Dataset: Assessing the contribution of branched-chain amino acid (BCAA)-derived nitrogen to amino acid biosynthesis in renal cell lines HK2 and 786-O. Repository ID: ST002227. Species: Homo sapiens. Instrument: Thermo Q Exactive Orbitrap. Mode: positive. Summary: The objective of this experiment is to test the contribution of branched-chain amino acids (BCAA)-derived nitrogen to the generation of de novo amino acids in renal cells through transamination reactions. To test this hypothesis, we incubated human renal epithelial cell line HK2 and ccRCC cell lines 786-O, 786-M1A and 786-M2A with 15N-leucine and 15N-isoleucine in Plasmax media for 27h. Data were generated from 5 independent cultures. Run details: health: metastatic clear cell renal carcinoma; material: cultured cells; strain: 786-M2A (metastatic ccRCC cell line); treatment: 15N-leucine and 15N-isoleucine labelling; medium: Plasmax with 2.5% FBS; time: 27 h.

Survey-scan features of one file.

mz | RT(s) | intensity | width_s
289.255 | 156 | 1.6e5 | 30
268.262 | 156 | 1.5e5 | 5
270.180 | 156 | 1.4e5 | 14
383.216 | 156 | 1.4e5 | 53
212.164 | 156 | 1.3e5 | 8
439.381 | 156 | 1.2e5 | 29
494.323 | 156 | 1.0e5 | 8
358.206 | 157 | 9.9e5 | 5
306.180 | 157 | 9.1e5 | 5
145.031 | 157 | 7.7e5 | 8
247.166 | 157 | 7.4e5 | 6
302.146 | 157 | 6.8e5 | 6
423.227 | 157 | 6.6e5 | 5
267.144 | 157 | 6.1e5 | 6
225.133 | 157 | 5.9e5 | 6
192.068 | 157 | 5.7e5 | 5
282.278 | 157 | 5.7e5 | 8
318.299 | 157 | 5.0e5 | 6
402.232 | 157 | 4.7e5 | 5
202.179 | 157 | 4.6e5 | 6
280.164 | 157 | 4.6e5 | 6
462.341 | 157 | 4.1e5 | 5
328.159 | 157 | 3.6e5 | 5
214.252 | 157 | 3.4e5 | 6
166.097 | 157 | 3.4e5 | 20
256.164 | 157 | 3.4e5 | 11
260.127 | 157 | 3.3e5 | 5
190.053 | 157 | 3.3e5 | 5
116.052 | 157 | 3.3e5 | 5
252.158 | 157 | 3.0e5 | 5
127.086 | 157 | 2.9e5 | 10
96.044 | 157 | 2.7e5 | 6
277.094 | 157 | 2.6e5 | 5
398.201 | 157 | 2.5e5 | 5
226.179 | 157 | 2.5e5 | 8
342.201 | 157 | 2.4e5 | 6
372.185 | 157 | 2.3e5 | 6
237.122 | 157 | 2.3e5 | 6
155.117 | 157 | 2.2e5 | 8
291.100 | 157 | 2.2e5 | 6
